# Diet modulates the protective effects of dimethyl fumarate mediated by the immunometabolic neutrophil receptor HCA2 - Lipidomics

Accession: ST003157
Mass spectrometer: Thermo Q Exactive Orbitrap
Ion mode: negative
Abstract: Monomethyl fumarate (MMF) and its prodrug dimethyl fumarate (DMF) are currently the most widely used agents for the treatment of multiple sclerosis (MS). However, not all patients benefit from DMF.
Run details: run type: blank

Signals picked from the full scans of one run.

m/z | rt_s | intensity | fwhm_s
936.345 | 1565 | 2.3e4 | 18
497.168 | 1565 | 2.1e4 | 46
933.825 | 1565 | 2.0e4 | 19
716.462 | 1565 | 1.7e4 | 8
1476.717 | 1566 | 2.4e4 | 14
379.156 | 1566 | 1.8e4 | 11
1241.020 | 1568 | 2.4e4 | 19
1218.777 | 1568 | 2.2e4 | 15
624.804 | 1568 | 2.1e4 | 19
1004.335 | 1568 | 1.9e4 | 8
634.117 | 1568 | 1.9e4 | 33
966.740 | 1568 | 1.7e4 | 11
766.377 | 1568 | 1.7e4 | 10
570.835 | 1569 | 2.7e4 | 45
1251.054 | 1569 | 2.6e4 | 37
1180.806 | 1569 | 2.5e4 | 22
647.860 | 1569 | 2.2e4 | 50
729.512 | 1569 | 2.2e4 | 19
746.511 | 1569 | 2.1e4 | 6
889.880 | 1569 | 1.6e4 | 10
923.823 | 1571 | 2.8e4 | 68
1554.737 | 1571 | 2.6e4 | 64
1135.792 | 1571 | 2.4e4 | 12
1302.759 | 1571 | 2.2e4 | 10
704.897 | 1571 | 2.1e4 | 16
667.371 | 1571 | 2.0e4 | 11
1435.746 | 1572 | 2.6e4 | 22
1286.771 | 1572 | 2.1e4 | 13
935.799 | 1572 | 1.8e4 | 30
1001.814 | 1573 | 2.6e4 | 31
639.858 | 1573 | 2.2e4 | 63
817.557 | 1573 | 2.2e4 | 50
793.363 | 1573 | 2.1e4 | 16
1055.055 | 1573 | 1.8e4 | 14
1036.813 | 1573 | 1.8e4 | 23
974.055 | 1573 | 1.5e4 | 11
393.172 | 1575 | 2.5e4 | 31
692.874 | 1575 | 2.1e4 | 9
860.566 | 1575 | 1.9e4 | 18
488.829 | 1576 | 2.2e4 | 37
